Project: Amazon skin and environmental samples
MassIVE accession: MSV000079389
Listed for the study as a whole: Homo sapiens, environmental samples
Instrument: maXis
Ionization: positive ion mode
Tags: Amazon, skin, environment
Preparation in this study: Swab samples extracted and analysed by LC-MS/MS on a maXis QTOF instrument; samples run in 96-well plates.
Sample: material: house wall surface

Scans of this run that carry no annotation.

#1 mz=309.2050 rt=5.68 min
peak_mz,Abundance
98.9895,43
121.1009,56
135.0436,40
135.0806,58
149.0984,44
158.1032,44
194.0884,47
195.1090,40
207.1354,52
210.1102,40
227.1653,42
273.8909,41
275.2002,48
291.1994,83
291.2542,98
292.1931,66
293.2090,100
309.2034,66

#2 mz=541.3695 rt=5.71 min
peak_mz,Abundance
99.0826,45
125.0946,51
127.1113,64
143.1052,100
153.0894,61
155.1041,43
193.1571,39
195.0953,40
239.1621,47
255.1722,38
279.1866,39
321.2166,40
365.2525,39
507.3720,37
521.3452,75
523.3455,45
539.3145,59
539.3585,59

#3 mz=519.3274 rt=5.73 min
peak_mz,Abundance
95.0460,23
95.0906,16
99.0787,21
137.0969,17
161.0947,19
195.1037,16
217.1159,20
333.2460,15
337.1041,18
345.2340,16
419.2460,21
459.2649,25
482.3156,17
499.2939,15
501.3230,24
517.3097,32
517.3737,28
519.3282,100

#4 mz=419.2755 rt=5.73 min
peak_mz,Abundance
88.0789,7
91.0535,8
93.0685,7
118.0869,17
121.0690,8
158.0834,7
169.0998,7
234.1223,7
279.1576,7
324.1488,7
332.1798,7
333.1226,7
375.2213,7
402.3156,10
403.2236,7
410.3142,7
417.2725,21
419.2773,100

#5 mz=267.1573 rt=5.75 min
peak_mz,Abundance
83.0806,19
85.0621,13
96.0781,13
99.0392,12
121.0976,20
137.1032,14
149.0211,13
149.1012,13
175.1101,13
183.1359,15
201.0721,14
222.1009,13
234.1529,14
249.1443,24
249.1900,18
251.1269,13
265.1513,14
267.1584,100

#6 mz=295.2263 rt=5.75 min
peak_mz,Abundance
95.0837,67
110.1010,37
121.1063,53
129.0474,43
145.1059,43
150.0982,40
163.1122,43
189.1600,37
192.1191,39
193.1244,51
219.2201,43
231.1690,37
257.2219,38
259.2057,37
264.1002,43
275.1201,40
277.2162,100
279.1946,51

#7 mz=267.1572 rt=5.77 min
peak_mz,Abundance
109.1019,14
111.0773,14
123.1142,31
124.1178,15
129.0903,14
130.0724,16
153.0907,19
162.0753,15
168.1009,17
172.1017,25
186.1141,21
199.0782,16
203.1097,17
208.0581,15
225.1600,15
233.2289,14
249.1836,14
267.1551,100

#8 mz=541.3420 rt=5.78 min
peak_mz,Abundance
107.0840,78
109.1004,82
125.0973,92
155.1046,51
193.1181,43
209.1449,44
211.1652,42
227.1277,89
233.1530,52
279.2494,42
353.2299,82
369.2257,100
399.2413,42
505.3432,44
523.3173,75
523.3257,45
524.4113,55
539.3293,74

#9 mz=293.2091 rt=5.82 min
peak_mz,Abundance
105.0706,19
109.1079,15
135.0817,21
138.1314,14
147.1169,19
149.1324,19
151.0940,16
151.1152,14
153.1726,15
161.1309,17
206.0609,13
217.1582,17
220.1255,14
232.1185,16
246.1420,13
275.2008,15
291.1961,21
293.2113,100

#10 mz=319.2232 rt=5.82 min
peak_mz,Abundance
88.0787,9
93.0667,9
97.0977,10
109.1005,13
127.1153,9
151.1005,11
167.0633,9
169.1279,9
175.1110,8
201.1505,8
219.2003,15
227.1372,10
254.2169,8
277.2185,9
301.2551,10
311.0960,10
317.2092,19
319.2233,100

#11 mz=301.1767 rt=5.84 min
peak_mz,Abundance
105.0777,16
109.0996,24
121.1017,15
137.1056,17
142.0942,14
155.1028,14
167.0685,13
200.1311,13
236.9595,13
254.1124,13
267.1875,13
272.1531,14
272.2220,14
275.1624,16
283.1942,13
291.1551,13
297.1068,19
301.1778,100

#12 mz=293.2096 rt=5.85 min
peak_mz,Abundance
81.0686,26
93.0734,28
109.0996,19
113.0998,20
115.0789,21
147.0864,19
149.0230,28
153.0988,22
166.0243,21
179.1008,24
211.1621,22
229.1657,19
237.1092,19
259.1763,20
259.1987,31
269.1833,23
277.2141,39
293.2084,100

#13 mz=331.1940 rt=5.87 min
peak_mz,Abundance
91.0572,31
95.0847,35
122.0861,29
137.0565,25
149.1326,29
151.0948,44
155.1228,27
158.0808,28
168.0724,27
171.1015,26
266.1133,34
271.1770,26
275.1943,26
313.1815,58
313.2439,37
329.2007,28
329.2270,40
331.1936,100

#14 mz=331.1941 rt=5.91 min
peak_mz,Abundance
85.1004,65
87.0444,39
91.0572,50
102.0531,36
144.0895,41
151.1019,47
155.1449,40
163.0712,39
167.1071,38
183.1479,44
227.2377,36
284.2943,78
289.2247,38
304.2787,47
313.1808,68
314.1897,51
329.2314,39
331.1935,100

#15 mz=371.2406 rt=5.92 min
peak_mz,Abundance
93.0706,7
95.0943,10
97.1037,12
113.0300,7
113.0987,7
135.0875,8
149.1373,11
160.1169,7
186.1367,8
197.1526,8
223.1237,7
313.2142,7
319.2774,9
330.7027,8
334.2625,7
352.3123,10
369.3206,7
371.2413,100

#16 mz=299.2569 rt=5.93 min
peak_mz,Abundance
89.0253,30
141.0911,29
141.1277,56
149.1274,51
155.1150,31
155.1371,27
179.1485,31
185.0910,30
203.1828,28
239.2389,71
239.2651,28
253.2515,42
257.2443,32
263.1951,29
279.2322,35
280.1876,28
281.2479,71
299.2559,100

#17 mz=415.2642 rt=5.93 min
peak_mz,Abundance
91.0521,12
95.0845,7
119.0876,9
121.0994,13
139.0769,7
178.0698,7
185.0868,11
189.1266,9
281.2535,7
395.2758,8
396.2462,9
396.3129,9
398.2972,7
398.3532,12
399.2987,9
399.3284,9
413.1855,7
415.2646,100

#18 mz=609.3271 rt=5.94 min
peak_mz,Abundance
95.0854,15
99.0448,18
163.1091,17
177.1312,19
179.1078,17
181.1346,12
207.1409,20
217.2032,14
237.1797,12
251.1641,12
291.1582,12
319.1527,12
369.2392,17
453.2377,12
509.3017,14
589.3861,13
607.3514,17
609.3211,100

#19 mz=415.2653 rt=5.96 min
peak_mz,Abundance
119.0834,8
127.0785,6
135.1245,7
182.1226,6
185.0789,10
193.1266,6
227.1644,10
232.1913,8
234.0885,6
245.0983,7
255.2260,6
344.2110,6
395.2833,7
396.3092,9
397.2112,6
398.3105,6
399.2651,10
415.2639,100

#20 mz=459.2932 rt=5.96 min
peak_mz,Abundance
119.0495,7
127.0830,8
143.1097,14
149.0578,7
149.0946,8
149.1405,7
155.1449,8
197.1207,10
209.1632,8
211.1056,7
281.0771,7
338.2032,9
407.3430,11
439.2662,7
441.2969,8
442.3337,10
443.3494,15
459.2914,100

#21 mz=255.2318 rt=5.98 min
peak_mz,Abundance
95.0847,75
97.0991,71
103.0739,66
110.1008,60
115.0760,77
115.1109,60
140.1106,62
143.1057,59
171.1430,61
194.0941,60
198.1310,66
203.1791,83
206.1238,68
219.2117,100
220.1818,78
222.1242,70
237.2193,98
238.2191,63

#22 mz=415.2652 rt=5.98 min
peak_mz,Abundance
95.0855,27
101.0594,18
119.0808,31
129.0698,19
141.0984,17
157.1024,19
209.1555,22
218.1246,20
227.1648,31
233.1193,18
246.1609,17
276.2321,19
315.0642,22
348.1989,20
368.2296,17
413.2342,18
413.3265,23
415.2628,100

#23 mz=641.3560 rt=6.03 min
peak_mz,Abundance
81.0705,46
127.0736,35
179.1105,31
183.1382,31
194.1605,49
227.1298,84
399.2366,49
400.2427,46
411.2592,32
453.2451,100
469.2428,52
621.3110,31
621.3519,62
623.3355,65
623.4121,35
625.3619,45
625.4162,31
639.4250,43

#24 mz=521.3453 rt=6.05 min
peak_mz,Abundance
97.1017,85
109.1011,62
127.1095,55
133.0984,60
143.1064,100
149.1422,54
163.1159,68
165.1312,61
167.1174,65
207.1362,68
293.2138,67
471.3404,50
486.3282,52
487.3499,53
502.3362,55
505.3362,67
519.2665,55
519.3228,77

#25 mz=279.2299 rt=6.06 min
peak_mz,Abundance
95.0875,24
109.1013,30
121.1071,27
137.1341,28
139.0747,24
139.1099,23
149.0242,28
150.0224,24
181.0537,24
191.1472,34
204.1022,24
205.0918,31
220.1109,25
256.1098,23
263.1963,36
263.2380,27
277.2209,23
279.2298,100

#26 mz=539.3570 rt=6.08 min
peak_mz,Abundance
99.0439,50
111.0845,33
119.0865,40
125.0955,58
127.1107,78
135.1129,52
143.1065,65
149.0924,34
161.1298,34
169.0195,40
169.0958,44
179.1089,33
181.1194,42
227.1310,100
229.1382,33
293.2133,34
521.3450,67
537.3396,42

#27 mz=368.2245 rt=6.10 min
peak_mz,Abundance
91.0531,13
107.0823,9
121.0689,9
139.1110,13
145.1028,12
151.1115,11
158.0932,9
221.1533,9
257.1863,10
264.1158,11
277.2177,11
303.1631,9
309.1838,9
327.0074,9
327.1971,91
328.2007,16
345.2085,100
346.2091,13

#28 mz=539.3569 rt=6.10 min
peak_mz,Abundance
93.0722,71
107.0831,60
111.0806,53
125.0941,65
127.1131,53
131.0828,49
143.1039,50
145.1032,55
147.1212,66
155.1038,67
165.1245,49
209.1508,100
225.1447,59
227.1265,66
227.1606,59
277.2125,57
341.2410,65
369.1970,56

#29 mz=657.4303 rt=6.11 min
peak_mz,Abundance
151.1117,75
241.1492,50
243.1309,49
259.1671,100
277.2142,52
310.1937,55
327.1999,65
328.2029,93
331.1877,51
345.2105,58
346.2101,48
347.2115,64
379.2482,48
433.3065,53
469.3260,49
616.0822,45
621.4296,47
638.3970,46

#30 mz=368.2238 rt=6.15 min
peak_mz,Abundance
91.0533,12
105.0687,6
109.1038,6
111.1149,6
127.1145,6
147.1170,7
168.0517,7
171.0103,8
185.0244,11
303.1652,6
309.1858,9
310.1929,8
327.1979,100
328.2046,15
329.1978,8
345.2097,85
346.2120,24
347.1994,7

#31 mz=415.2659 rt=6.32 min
peak_mz,Abundance
105.0690,8
107.0845,7
108.9669,6
113.1021,7
125.0608,7
153.0524,7
183.0874,6
237.2191,12
267.1555,6
274.2106,6
301.2109,6
357.2566,9
357.3099,7
364.7628,6
395.3096,10
399.2670,7
406.1890,7
415.2660,100

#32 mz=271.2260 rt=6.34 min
peak_mz,Abundance
93.0735,30
95.0851,50
96.0546,39
97.0997,36
107.0865,30
115.1366,37
125.0963,33
135.1107,47
151.1130,53
165.1281,31
175.1560,32
207.2186,45
219.2105,31
228.2039,31
237.2223,38
253.2243,31
255.1821,32
271.2244,100

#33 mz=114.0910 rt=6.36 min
peak_mz,Abundance
105.6839,4
114.0905,100

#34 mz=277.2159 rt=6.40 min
peak_mz,Abundance
107.0830,22
123.1167,28
147.1170,27
149.0247,22
149.1360,28
151.1153,21
163.1086,24
177.0880,26
179.1048,34
180.1800,20
189.1351,24
207.0983,20
221.1116,29
235.1674,22
236.1890,23
267.0967,21
267.1422,21
277.2128,100

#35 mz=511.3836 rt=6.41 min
peak_mz,Abundance
95.0859,87
109.0980,75
125.0980,87
127.1151,100
133.0819,86
135.1158,62
137.0913,82
155.1449,63
184.0694,67
185.1902,85
207.1433,78
378.2246,63
429.3203,96
456.3546,96
473.3619,77
491.3616,65
492.3528,66
509.2923,66

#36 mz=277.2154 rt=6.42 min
peak_mz,Abundance
79.0515,21
95.0455,18
121.0668,20
131.0901,21
133.1077,21
137.0929,26
145.0984,22
149.0237,34
151.1110,32
159.1181,19
161.1332,29
174.0106,20
195.1341,22
205.0874,20
235.1656,26
236.1738,19
261.2238,19
277.2188,100

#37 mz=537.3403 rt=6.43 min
peak_mz,Abundance
95.0479,27
125.0960,25
127.0748,27
145.0992,19
151.0685,21
217.1245,18
227.1279,22
245.1355,16
275.2036,30
276.2057,21
519.3314,20
520.3317,17
521.3441,19
522.3546,20
534.3668,17
535.3239,36
535.3380,20
537.3387,100

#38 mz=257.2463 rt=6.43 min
peak_mz,Abundance
86.1011,45
93.0716,46
102.0902,49
103.0745,46
111.1156,59
124.0556,46
131.1060,55
139.1076,42
152.0749,46
179.1461,42
185.1508,43
198.1310,54
203.1786,46
211.0942,43
211.2080,100
235.1514,52
238.2253,51
239.2051,52

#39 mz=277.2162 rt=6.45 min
peak_mz,Abundance
95.0842,59
97.0978,66
107.0695,34
107.0885,44
121.1009,56
123.0148,34
123.1150,40
135.0829,34
147.1098,44
149.0180,41
149.1301,53
151.1078,88
159.0847,36
179.1394,35
207.1412,34
221.1593,38
243.2160,37
277.2190,100

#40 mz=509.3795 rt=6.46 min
peak_mz,Abundance
107.0825,54
133.1015,64
135.1153,63
137.0993,60
149.0913,65
157.1174,62
211.1433,64
276.2354,54
280.1513,55
339.2799,96
413.3075,58
453.3239,60
467.3146,62
473.3361,58
473.3641,100
474.3831,55
491.3636,60
492.3695,54

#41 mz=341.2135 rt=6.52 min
peak_mz,Abundance
83.0890,22
91.0539,60
97.0665,28
108.0556,23
109.0685,22
122.0751,21
123.1201,21
141.1344,26
159.0095,23
159.1198,21
165.0703,22
169.0704,28
263.2379,36
307.2302,23
323.3008,38
339.2496,22
339.2878,56
341.2177,100

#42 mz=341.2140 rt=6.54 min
peak_mz,Abundance
91.0521,27
100.0844,24
135.1199,26
136.1201,23
140.9992,25
159.0084,25
163.0771,24
171.0074,44
181.0859,24
199.0341,29
210.1547,25
281.2473,23
296.2831,26
298.2750,26
301.1397,25
305.2458,26
323.2022,24
341.2160,100

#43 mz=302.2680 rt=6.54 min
peak_mz,Abundance
89.0611,23
93.0716,21
95.0830,34
97.1017,21
109.1004,53
117.0709,21
123.0788,37
137.0960,22
137.1286,34
165.1572,21
250.2295,21
266.2456,37
267.2276,28
267.2722,23
268.2612,25
274.2729,21
284.2576,51
302.2663,100

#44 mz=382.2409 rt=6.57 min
peak_mz,Abundance
91.0534,10
103.0778,8
135.0782,8
159.1146,11
177.0219,8
177.1055,7
202.1074,7
209.0721,8
227.0761,7
260.1437,7
299.1615,8
303.2459,7
331.1871,7
341.2151,85
342.2166,21
349.2751,7
359.2245,100
360.2254,27

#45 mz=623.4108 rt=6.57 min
peak_mz,Abundance
109.1037,46
127.0695,36
148.1289,34
165.1288,36
175.1162,36
263.2418,45
301.1372,45
307.2412,36
397.3494,37
425.3386,44
426.3453,49
427.3614,37
443.3515,100
461.3638,43
603.3774,40
620.4315,35
621.4010,36
623.4186,52

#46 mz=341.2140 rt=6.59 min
peak_mz,Abundance
91.0526,6
93.0676,6
107.0872,5
119.0799,5
132.0888,6
139.1168,5
151.0785,6
177.1691,5
187.0382,6
213.1121,6
219.2239,5
245.0822,5
251.0727,6
294.2160,5
301.1395,100
302.1455,19
339.3045,5
341.2147,26

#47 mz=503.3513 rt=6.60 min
peak_mz,Abundance
109.0975,19
111.0756,19
161.0919,36
225.1131,30
227.1258,23
231.1247,17
245.1395,21
343.2469,24
359.2454,16
379.1597,17
415.1841,40
415.2899,16
433.1866,43
451.2115,17
456.2121,38
483.3754,17
501.3142,24
503.3535,100

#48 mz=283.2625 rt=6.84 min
peak_mz,Abundance
85.1041,44
97.0645,85
109.1008,44
113.1020,51
115.0704,92
125.0976,58
139.1082,100
153.1309,54
169.2031,55
181.2036,53
187.1798,44
191.1788,66
195.0869,51
223.1387,50
247.2426,94
248.2508,47
265.2500,85
283.2596,59

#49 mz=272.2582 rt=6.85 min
peak_mz,Abundance
91.0534,26
100.0541,42
109.0706,27
113.1273,27
119.0887,31
129.0495,35
143.0724,26
158.0558,25
161.0744,27
188.0705,36
219.1476,28
219.2212,31
235.1270,30
237.2290,48
243.0889,25
253.1944,30
255.2325,47
272.2607,100

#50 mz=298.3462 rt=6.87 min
peak_mz,Abundance
81.0688,5
95.0819,6
99.0778,4
109.0993,5
123.1140,6
125.1314,8
149.1335,5
167.1767,4
179.1383,4
225.2226,4
233.2339,5
245.2244,4
257.2531,5
263.2336,4
279.2306,5
281.2456,8
295.1005,4
298.3470,100

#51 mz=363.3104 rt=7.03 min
peak_mz,Abundance
89.0620,59
109.0962,35
114.0908,35
125.1028,37
133.0883,46
151.0969,39
157.1397,36
177.1102,74
195.1197,100
225.1028,39
287.1187,36
308.2915,94
309.3036,43
326.3052,93
344.1999,48
347.3374,40
361.1941,38
361.2615,64

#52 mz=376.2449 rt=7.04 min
peak_mz,Abundance
81.0310,8
107.0637,8
133.0869,9
147.0831,8
156.1841,8
175.1110,8
182.1198,8
198.9908,7
204.0993,10
209.1200,8
217.1128,8
257.1511,8
289.1705,8
317.2273,8
331.1510,8
356.7645,7
374.2500,13
376.2452,100

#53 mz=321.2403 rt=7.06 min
peak_mz,Abundance
89.0616,12
99.0431,15
137.1008,10
151.1062,12
174.0970,11
192.1741,11
211.0656,12
220.0965,13
229.1270,11
271.1477,13
293.9030,13
300.6695,13
301.1902,10
302.2573,11
303.2328,11
305.2291,10
305.2488,12
321.2371,100

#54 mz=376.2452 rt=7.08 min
peak_mz,Abundance
95.0809,18
99.0430,15
107.0680,16
137.0938,16
165.0678,16
174.9718,29
188.9684,19
195.1258,19
224.1229,15
229.0877,17
229.2111,18
297.2661,16
323.2937,16
333.0789,15
356.1794,17
357.2914,17
374.2511,21
376.2467,100

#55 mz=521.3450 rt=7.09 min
peak_mz,Abundance
93.0754,7
135.1163,7
139.1100,7
167.1175,7
168.0853,7
171.1078,10
187.9913,7
189.1051,7
193.1232,6
218.1276,6
372.2080,6
421.2012,13
481.3054,8
505.3534,7
518.3544,11
519.3364,11
519.5020,7
521.3470,100

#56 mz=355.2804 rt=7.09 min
peak_mz,Abundance
76.0387,10
77.0004,9
109.1018,11
121.0996,9
173.1358,10
182.1179,13
189.1653,8
209.0456,9
247.2571,8
265.1703,8
314.2744,9
319.1996,10
337.2809,11
339.3159,9
344.6873,8
353.2987,24
353.3611,9
355.2834,100

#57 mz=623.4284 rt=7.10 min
peak_mz,Abundance
135.1245,10
149.1297,10
177.1648,12
199.1471,9
201.1270,11
202.1783,9
206.2037,9
221.1354,11
265.1566,12
311.2050,9
323.1863,12
427.3622,11
445.3641,13
455.3809,10
605.4058,18
606.4346,12
621.3992,14
623.4288,100

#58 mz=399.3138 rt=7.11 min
peak_mz,Abundance
95.0886,42
109.1026,94
111.1148,40
121.1001,59
123.1207,40
133.1024,65
147.1218,49
183.0979,45
191.1779,47
195.1376,40
203.1767,100
237.2167,40
299.1592,51
350.1901,50
381.3148,54
381.3528,50
397.2378,40
397.2747,51

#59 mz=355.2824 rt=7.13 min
peak_mz,Abundance
86.0622,14
95.0865,15
97.0762,13
114.0956,16
119.0850,16
135.1163,13
147.0797,13
213.1033,15
213.1759,14
227.1596,12
302.2704,14
331.3024,14
333.3008,14
336.3022,14
337.2129,14
353.3155,21
353.3372,22
355.2805,100

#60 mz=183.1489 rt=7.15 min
peak_mz,Abundance
84.9592,22
97.9989,10
99.9690,24
100.0723,17
105.0318,80
106.0355,22
113.0489,25
123.0455,20
129.9791,22
137.0981,23
140.9518,20
147.1095,22
156.1371,100
160.9681,29
162.0470,28
167.1065,20
168.0643,26
183.1451,60
